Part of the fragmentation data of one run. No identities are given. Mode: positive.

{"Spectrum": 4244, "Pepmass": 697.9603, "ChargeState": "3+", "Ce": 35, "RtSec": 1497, "productMz": [240.9595, 258.1555, 370.1588, 498.2470, 499.2582, 563.5239, 569.6536, 612.4622, 657.6651, 676.6419, 677.6130, 680.6100, 686.1514, 686.9080, 740.7808, 779.3814, 780.3133, 781.2054, 788.8898, 789.5148, 790.1644, 791.0430, 844.7249, 852.7880, 853.5659, 854.5044, 917.9012, 985.6642, 1848.9343, 1876.5548, 1919.6033, 1936.7213, 1967.4271, 1972.2589, 1981.0940, 1989.2509], "abundance": [6, 5, 5, 10, 3, 8, 5, 3, 4, 8, 7, 3, 13, 20, 3, 3, 7, 5, 46, 100, 44, 6, 5, 5, 13, 8, 13, 6, 9, 6, 4, 4, 8, 15, 3, 3]}

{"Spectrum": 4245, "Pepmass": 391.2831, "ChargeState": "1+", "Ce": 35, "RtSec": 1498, "productMz": [116.9829, 126.0403, 149.0557, 149.8922, 166.9469, 168.0249, 194.9998, 202.9846, 230.1267, 245.0723, 259.1100, 261.0781, 277.8185, 279.3167, 280.1288, 306.9698, 326.3716, 327.1846, 328.3019, 330.1207, 333.2044, 344.3049, 345.8755, 357.3047, 374.0567, 374.9138, 376.6797, 383.2263, 383.8299], "abundance": [5, 9, 66, 22, 36, 9, 8, 2, 100, 4, 4, 41, 4, 52, 19, 12, 3, 6, 3, 6, 12, 2, 2, 5, 7, 4, 3, 4, 3]}

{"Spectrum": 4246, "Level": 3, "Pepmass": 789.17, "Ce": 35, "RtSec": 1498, "productMz": [268.2630, 498.9698, 518.2936, 577.7709, 599.2151, 616.4446, 628.1937, 642.6926, 654.9508, 658.5980, 672.5104, 676.4018, 677.1183, 681.2878, 686.1678, 710.6246, 715.8343, 722.8450, 724.7373, 725.4880, 728.4009, 729.5461, 731.7520, 736.1638, 736.9052, 740.2687, 745.4442, 746.2689, 758.1291, 759.0790, 771.3459, 772.0403, 772.9937, 775.6144, 779.9296, 780.6399], "abundance": [9, 7, 13, 8, 10, 16, 14, 9, 9, 9, 25, 26, 7, 12, 12, 7, 19, 21, 51, 17, 9, 9, 23, 8, 48, 8, 51, 19, 47, 15, 86, 61, 9, 17, 100, 42]}

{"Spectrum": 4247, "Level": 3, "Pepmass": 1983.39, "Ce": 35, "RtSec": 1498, "productMz": [1734.2373, 1801.6365, 1803.2488, 1814.4016, 1822.6082, 1830.9351, 1833.9082, 1859.9939, 1862.1821, 1886.3481, 1888.0276, 1905.8469, 1915.7302, 1924.2019, 1925.2800, 1926.4189, 1928.2781, 1929.0100, 1936.1118, 1938.7627, 1942.0764, 1944.1951, 1947.6392, 1949.7825, 1953.2844, 1958.9812, 1960.7488, 1961.7546, 1962.9436, 1965.0525, 1967.6482, 1973.3933, 1976.5010, 1977.2917, 1978.7061, 1980.7261], "abundance": [5, 6, 11, 11, 8, 7, 26, 7, 9, 14, 14, 30, 5, 10, 15, 5, 5, 7, 6, 57, 6, 100, 6, 59, 37, 15, 26, 8, 18, 17, 20, 82, 22, 9, 37, 40]}

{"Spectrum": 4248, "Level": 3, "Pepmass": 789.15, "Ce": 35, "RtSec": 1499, "productMz": [487.3137, 500.4210, 558.0220, 558.7151, 583.3934, 588.2803, 606.8365, 616.4002, 626.2217, 637.7651, 658.5615, 663.5967, 672.2967, 672.9305, 676.7473, 681.2266, 712.6354, 722.1078, 724.9041, 727.8697, 732.0493, 736.5416, 737.4214, 740.2554, 741.2158, 745.6885, 754.4841, 755.0896, 757.8801, 762.7848, 763.4508, 766.9332, 771.4249, 772.4673, 780.1545, 780.9813], "abundance": [7, 6, 5, 7, 5, 7, 9, 7, 9, 5, 27, 13, 22, 8, 14, 12, 8, 6, 52, 10, 27, 65, 7, 31, 6, 19, 8, 7, 11, 9, 15, 16, 95, 9, 100, 10]}

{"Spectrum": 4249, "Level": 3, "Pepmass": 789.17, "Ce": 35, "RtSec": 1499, "productMz": [587.3082, 617.3284, 658.5396, 663.5247, 664.4317, 667.4392, 668.3492, 672.3108, 673.1147, 676.5196, 677.3716, 681.1313, 681.9177, 715.9240, 716.9888, 723.2299, 725.0941, 726.1848, 727.9323, 732.2484, 736.4439, 737.6400, 739.1879, 741.0445, 745.5445, 753.4793, 754.6365, 758.2889, 758.9397, 765.7381, 766.6881, 771.5652, 772.6346, 773.5934, 780.1679, 780.9958], "abundance": [7, 14, 7, 18, 7, 7, 9, 7, 13, 14, 6, 31, 10, 21, 7, 16, 31, 7, 11, 17, 41, 8, 6, 15, 32, 11, 7, 15, 8, 8, 8, 100, 13, 6, 78, 14]}

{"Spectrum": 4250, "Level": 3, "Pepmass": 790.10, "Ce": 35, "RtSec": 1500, "productMz": [503.9493, 518.5693, 533.3544, 536.4550, 617.4186, 652.0488, 657.4197, 663.7960, 668.0363, 673.0364, 676.5128, 694.1022, 707.8235, 711.1702, 715.4655, 716.4922, 717.5148, 719.6035, 725.3554, 728.5274, 732.4193, 736.9503, 737.6864, 739.7548, 740.9662, 745.9487, 750.1711, 755.7244, 756.5020, 758.6428, 763.4194, 771.8409, 772.5171, 773.1815, 780.7416, 781.6559], "abundance": [14, 6, 7, 6, 22, 9, 7, 20, 12, 23, 5, 6, 10, 7, 11, 11, 11, 5, 18, 23, 9, 37, 11, 8, 7, 30, 7, 9, 5, 15, 9, 47, 51, 8, 100, 12]}

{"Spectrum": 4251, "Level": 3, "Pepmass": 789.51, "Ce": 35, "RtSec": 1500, "productMz": [518.4268, 616.6301, 644.5243, 655.2820, 659.2210, 663.6301, 667.4147, 672.5025, 676.5521, 680.8485, 681.7423, 710.3639, 716.8132, 719.0229, 721.5026, 724.9879, 727.5635, 731.7989, 732.5375, 736.4732, 737.2945, 740.3576, 745.3409, 746.0194, 746.7390, 749.1812, 755.1746, 757.7411, 758.8525, 762.9828, 767.1763, 771.3549, 772.0358, 772.9692, 780.2592, 781.1540], "abundance": [7, 13, 6, 6, 7, 9, 6, 29, 25, 19, 15, 7, 11, 8, 5, 25, 8, 30, 5, 19, 10, 18, 19, 10, 9, 10, 8, 7, 12, 7, 13, 62, 50, 6, 100, 23]}

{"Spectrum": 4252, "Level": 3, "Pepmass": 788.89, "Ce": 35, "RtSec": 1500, "productMz": [390.3787, 518.3232, 605.1299, 658.4355, 659.5333, 663.5494, 672.2750, 673.0823, 676.3547, 677.0446, 680.9467, 707.2780, 708.0052, 710.4836, 716.2217, 722.5800, 724.9262, 725.6174, 727.9153, 731.7362, 732.4941, 735.7006, 736.6419, 740.5014, 745.4525, 746.1113, 757.5307, 758.4501, 762.4450, 763.1440, 766.5679, 771.3141, 772.1246, 775.3070, 780.2087, 781.0718], "abundance": [6, 11, 4, 10, 4, 9, 7, 8, 6, 7, 30, 7, 5, 12, 10, 11, 12, 6, 15, 22, 4, 6, 19, 4, 19, 16, 17, 19, 11, 9, 7, 68, 41, 12, 100, 18]}

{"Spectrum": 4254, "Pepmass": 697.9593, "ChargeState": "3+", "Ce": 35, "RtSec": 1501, "productMz": [498.1953, 499.1505, 563.0950, 569.4681, 606.0080, 612.1425, 676.2337, 677.0566, 680.9758, 686.4573, 779.2368, 780.0610, 780.9925, 789.1946, 790.1190, 853.2252, 917.8445, 1898.1036, 1902.5242, 1931.2343, 1954.2931, 1959.5533, 1960.3309, 1970.9978, 1978.5587, 1985.5812, 1988.2281, 1991.6843], "abundance": [6, 3, 2, 3, 2, 3, 6, 5, 3, 17, 2, 3, 4, 100, 10, 10, 5, 5, 2, 4, 15, 2, 2, 3, 6, 2, 10, 16]}

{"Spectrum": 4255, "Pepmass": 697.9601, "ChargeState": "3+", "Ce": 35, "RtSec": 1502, "productMz": [370.1869, 498.1758, 569.3308, 676.5572, 686.3190, 736.6214, 780.1746, 789.1356, 844.7762, 852.9359, 917.4882, 973.7009, 985.1953, 1944.1315, 1989.8401, 1992.9036], "abundance": [3, 5, 3, 9, 15, 2, 6, 100, 3, 8, 3, 3, 4, 4, 5, 6]}

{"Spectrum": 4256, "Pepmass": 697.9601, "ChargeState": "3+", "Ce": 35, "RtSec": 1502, "productMz": [241.1066, 258.1325, 370.1113, 480.3492, 498.1285, 499.1790, 518.4703, 563.3306, 663.2789, 676.5618, 677.4988, 680.9221, 686.2088, 686.8741, 780.0817, 781.1143, 789.2158, 790.1330, 844.5172, 853.1676, 854.2757, 917.7402, 918.9039, 985.0539, 1899.6625, 1935.5526, 1953.4779, 1956.4506, 1958.0690, 1970.8342, 1986.6366, 1989.3671], "abundance": [2, 2, 4, 2, 8, 3, 3, 3, 2, 11, 3, 4, 15, 7, 5, 5, 100, 27, 4, 13, 5, 7, 3, 2, 2, 14, 4, 4, 2, 12, 3, 4]}

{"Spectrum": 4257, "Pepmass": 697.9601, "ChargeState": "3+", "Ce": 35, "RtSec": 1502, "productMz": [240.1414, 258.1234, 370.1440, 498.2342, 563.4479, 569.1854, 612.1318, 657.5480, 676.6511, 677.5148, 680.5135, 686.4308, 687.4414, 780.3666, 781.0188, 789.2359, 790.1238, 791.0944, 853.2027, 854.0657, 918.3871, 985.2316, 1923.8854, 1943.1417, 1956.2018, 1967.6643, 1972.4481, 1974.7938, 1983.7338, 1984.3392, 1986.6467, 1990.2540, 1991.6251, 1998.2225, 1999.0709], "abundance": [2, 2, 5, 7, 5, 3, 4, 2, 12, 3, 3, 24, 3, 4, 2, 100, 39, 3, 11, 3, 3, 5, 5, 3, 2, 6, 2, 4, 3, 10, 3, 3, 4, 3, 3]}

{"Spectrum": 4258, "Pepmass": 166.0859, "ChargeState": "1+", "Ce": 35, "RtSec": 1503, "productMz": [119.9414, 148.8917], "abundance": [100, 11]}

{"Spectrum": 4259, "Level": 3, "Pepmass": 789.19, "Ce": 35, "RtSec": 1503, "productMz": [390.3628, 420.8300, 552.3115, 599.6187, 616.2631, 618.8253, 672.6343, 676.7801, 681.0334, 688.4028, 694.1293, 698.1030, 702.8924, 707.8161, 708.4495, 710.4254, 716.8840, 719.1303, 719.9295, 723.0544, 725.1658, 726.0239, 731.6411, 737.2847, 746.2658, 757.6750, 758.4890, 759.5635, 762.4093, 771.4432, 772.0474, 772.6811, 775.3982, 779.8579, 780.4789, 781.0984], "abundance": [15, 13, 11, 12, 29, 13, 30, 32, 49, 12, 14, 12, 12, 10, 18, 22, 14, 20, 23, 24, 64, 33, 30, 32, 28, 39, 20, 10, 38, 100, 36, 15, 14, 34, 83, 25]}

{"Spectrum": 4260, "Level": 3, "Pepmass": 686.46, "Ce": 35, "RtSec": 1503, "productMz": [175.7481, 199.1112, 223.2748, 241.1494, 258.0216, 323.8130, 324.4522, 334.3471, 342.0784, 369.2937, 387.3618, 480.2966, 498.4353, 499.5101, 519.7236, 520.7602, 557.3732, 563.1611, 595.2845, 647.6672, 658.8960, 671.3162, 674.4745, 675.0858, 677.1443], "abundance": [11, 30, 9, 14, 25, 29, 8, 40, 13, 47, 44, 47, 39, 51, 7, 9, 100, 22, 18, 33, 31, 42, 35, 17, 27]}

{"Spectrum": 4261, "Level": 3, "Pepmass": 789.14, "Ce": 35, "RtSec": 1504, "productMz": [390.4511, 519.5264, 608.1087, 616.7686, 617.4235, 624.1270, 628.4680, 667.5169, 672.6612, 676.4708, 677.0988, 680.9488, 688.2811, 707.0224, 710.4207, 722.5978, 724.7751, 727.5770, 731.2432, 731.9531, 736.5112, 737.1832, 739.2926, 740.5849, 745.4252, 746.1699, 757.4094, 763.1380, 767.2258, 768.0164, 771.4464, 772.1830, 774.9340, 779.8893, 780.5244, 781.1527], "abundance": [7, 6, 14, 12, 6, 6, 11, 13, 16, 21, 6, 7, 9, 17, 11, 7, 8, 11, 10, 10, 48, 20, 9, 14, 27, 19, 15, 14, 23, 7, 100, 15, 8, 72, 67, 11]}

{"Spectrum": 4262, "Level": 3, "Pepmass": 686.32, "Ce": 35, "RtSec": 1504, "productMz": [370.1950, 387.1920, 388.3525, 462.3331, 498.3961, 500.4648, 557.3618, 612.1699, 633.6670, 655.1502, 667.9219, 676.5302], "abundance": [97, 37, 86, 62, 24, 89, 99, 62, 100, 29, 75, 26]}

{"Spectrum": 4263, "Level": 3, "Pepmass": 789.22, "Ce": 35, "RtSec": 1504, "productMz": [390.3965, 518.4338, 603.1202, 618.8666, 642.2387, 649.8593, 658.4557, 663.2438, 667.6439, 672.6821, 674.2513, 676.5864, 681.3627, 690.3501, 696.1119, 708.5623, 723.1667, 725.2802, 726.0606, 731.3874, 732.2739, 736.6871, 737.4300, 741.0147, 745.8350, 758.0004, 758.9313, 762.3158, 763.0921, 766.8803, 771.3484, 772.0474, 773.2296, 775.4603, 780.1732, 780.8849], "abundance": [7, 14, 7, 9, 13, 11, 15, 9, 10, 35, 17, 47, 32, 8, 7, 7, 10, 54, 14, 33, 29, 93, 10, 15, 61, 20, 14, 20, 11, 20, 82, 78, 17, 19, 100, 13]}

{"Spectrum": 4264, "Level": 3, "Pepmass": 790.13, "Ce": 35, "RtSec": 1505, "productMz": [438.1652, 574.7702, 617.2445, 619.7405, 658.7789, 663.7929, 671.2599, 672.8989, 673.5885, 677.1714, 681.7932, 699.2370, 707.5812, 708.2294, 710.4593, 716.4973, 723.1345, 725.8911, 726.5231, 728.0137, 730.6481, 732.1210, 737.9845, 741.0536, 746.3457, 750.3360, 754.9616, 758.4077, 763.1910, 767.2925, 769.5541, 771.3682, 772.1047, 773.0870, 780.6757, 781.6717], "abundance": [9, 8, 11, 8, 8, 21, 7, 31, 14, 14, 7, 14, 7, 6, 9, 7, 20, 11, 7, 25, 11, 17, 8, 23, 23, 10, 11, 33, 6, 10, 9, 18, 45, 12, 100, 14]}

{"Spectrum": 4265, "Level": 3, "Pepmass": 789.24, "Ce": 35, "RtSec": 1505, "productMz": [390.3693, 503.0206, 518.2771, 553.2607, 615.5532, 617.2061, 658.7855, 663.7724, 668.0023, 672.8550, 676.6310, 677.3267, 681.0146, 686.5328, 708.1644, 710.3439, 712.2508, 715.9017, 722.7078, 725.1738, 725.9362, 728.2779, 732.1528, 736.7519, 737.5110, 740.7418, 745.8011, 749.2322, 754.6387, 758.3106, 759.1160, 762.5076, 771.5522, 772.4398, 780.2279, 781.0679], "abundance": [11, 7, 7, 9, 7, 18, 18, 9, 9, 21, 21, 22, 32, 10, 11, 14, 9, 9, 9, 36, 16, 8, 10, 54, 17, 26, 35, 10, 8, 18, 9, 11, 100, 46, 77, 9]}

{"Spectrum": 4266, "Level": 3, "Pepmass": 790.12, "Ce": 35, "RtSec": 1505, "productMz": [296.3886, 390.4791, 607.4445, 608.6390, 621.9014, 639.4974, 642.3513, 643.1534, 662.2342, 673.2769, 681.1927, 682.6281, 688.3292, 713.6574, 714.9356, 716.3517, 723.1281, 725.0181, 728.5433, 731.9822, 737.1348, 740.8392, 745.7432, 746.3837, 747.1299, 755.3308, 757.5850, 758.3537, 759.8843, 760.9805, 761.8928, 767.3399, 772.2403, 773.0689, 780.7477, 781.7185], "abundance": [8, 8, 5, 8, 12, 12, 13, 13, 12, 15, 5, 12, 7, 7, 5, 18, 7, 10, 9, 17, 57, 5, 10, 34, 13, 9, 10, 9, 5, 11, 8, 9, 44, 22, 100, 31]}

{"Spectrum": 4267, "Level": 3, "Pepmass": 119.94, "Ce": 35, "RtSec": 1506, "productMz": [91.0611, 92.8000, 102.8996], "abundance": [8, 69, 100]}

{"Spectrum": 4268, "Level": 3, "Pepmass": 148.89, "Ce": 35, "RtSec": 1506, "productMz": [52.0386, 130.9747], "abundance": [3, 100]}

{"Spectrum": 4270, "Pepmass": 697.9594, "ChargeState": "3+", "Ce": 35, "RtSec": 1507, "productMz": [240.9959, 370.0956, 498.1191, 518.4344, 563.3214, 653.5617, 676.4337, 680.5200, 686.3642, 779.8036, 780.6771, 789.1873, 790.0533, 844.9363, 853.2296, 917.8065, 921.0482, 985.4665, 1878.9584, 1889.9973, 1910.3038, 1914.8733, 1940.8792, 1942.3361, 1948.2102, 1951.2249, 1955.9089, 1959.5798, 1964.7960, 1968.4387, 1975.6882, 1983.3148, 1988.5695, 1989.4572, 1990.6813, 1993.0179], "abundance": [2, 3, 3, 3, 4, 2, 7, 4, 18, 6, 3, 100, 2, 2, 13, 6, 3, 2, 2, 5, 3, 3, 4, 4, 15, 6, 2, 3, 2, 3, 9, 4, 3, 4, 17, 12]}

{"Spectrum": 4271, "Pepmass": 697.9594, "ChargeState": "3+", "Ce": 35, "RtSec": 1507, "productMz": [241.0785, 370.1220, 498.3118, 563.5826, 569.1249, 657.1093, 676.3704, 676.9813, 680.6633, 686.2725, 687.0261, 779.7274, 781.1322, 789.1892, 790.1797, 844.8089, 853.2458, 917.7703, 918.7830, 985.5584, 1920.6379, 1932.4758, 1945.7408, 1949.6990, 1956.5072, 1958.7887, 1965.6067, 1966.7372, 1974.7274, 1981.4491, 1982.6493, 1983.5222, 1984.6864, 1988.6614, 1996.7473, 1999.8196], "abundance": [2, 3, 5, 3, 3, 3, 7, 7, 2, 10, 7, 2, 4, 100, 16, 4, 9, 4, 2, 3, 27, 2, 12, 5, 5, 3, 4, 3, 11, 15, 8, 5, 15, 15, 14, 4]}

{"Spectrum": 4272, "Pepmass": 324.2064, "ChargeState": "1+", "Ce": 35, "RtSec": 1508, "productMz": [268.1359], "abundance": [100]}

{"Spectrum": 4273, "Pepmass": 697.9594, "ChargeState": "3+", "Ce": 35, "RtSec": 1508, "productMz": [240.9707, 370.1609, 498.2803, 569.4791, 676.6359, 677.5339, 680.8911, 686.3735, 687.3355, 736.8683, 779.9551, 789.2667, 790.0650, 791.0497, 853.1041, 853.7759, 854.6765, 918.6321, 985.6302, 1873.9718, 1874.7916, 1918.6028, 1922.6023, 1931.9456, 1933.2870, 1956.2585, 1961.3448, 1966.2615, 1966.9642, 1976.5809, 1977.2209, 1980.6028, 1983.3376, 1992.8981, 1995.1184, 1997.9183], "abundance": [3, 7, 11, 4, 12, 4, 3, 14, 6, 3, 4, 100, 46, 7, 7, 4, 4, 3, 5, 4, 5, 4, 5, 8, 4, 13, 11, 17, 71, 3, 5, 12, 3, 11, 8, 24]}

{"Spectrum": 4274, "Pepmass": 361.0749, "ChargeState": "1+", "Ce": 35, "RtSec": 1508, "productMz": [149.0891, 151.0221, 204.9636, 211.1758, 246.1021, 258.9994, 272.9454, 275.1043, 280.2262, 293.8943, 296.8259, 308.0645, 317.3168, 319.8322, 324.9015, 332.9491, 342.8767, 343.8011, 352.1435], "abundance": [2, 9, 4, 5, 3, 3, 2, 11, 17, 4, 4, 6, 7, 5, 8, 2, 100, 4, 17]}

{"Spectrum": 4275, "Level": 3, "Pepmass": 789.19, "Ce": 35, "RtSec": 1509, "productMz": [531.6072, 560.0571, 583.8041, 593.2385, 651.4932, 664.9936, 667.6168, 676.6085, 680.9105, 707.5441, 711.1833, 712.8642, 716.0859, 723.0646, 724.9793, 725.6877, 727.7718, 730.1566, 731.3436, 732.2497, 736.6743, 740.4464, 745.6991, 750.0078, 757.7116, 758.4127, 759.5097, 762.0717, 763.2366, 766.0508, 766.8995, 771.6201, 772.4957, 779.8483, 780.5391, 781.1412], "abundance": [11, 14, 10, 12, 10, 8, 8, 11, 8, 16, 11, 8, 14, 19, 50, 11, 14, 17, 10, 10, 34, 11, 53, 10, 16, 9, 10, 9, 32, 10, 10, 100, 11, 49, 76, 30]}

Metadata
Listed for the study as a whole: food metagenome, blank sample
Acquired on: LTQ-FT (Thermo Fisher Scientific)
Run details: organism: food metagenome; food: Tofu
Study: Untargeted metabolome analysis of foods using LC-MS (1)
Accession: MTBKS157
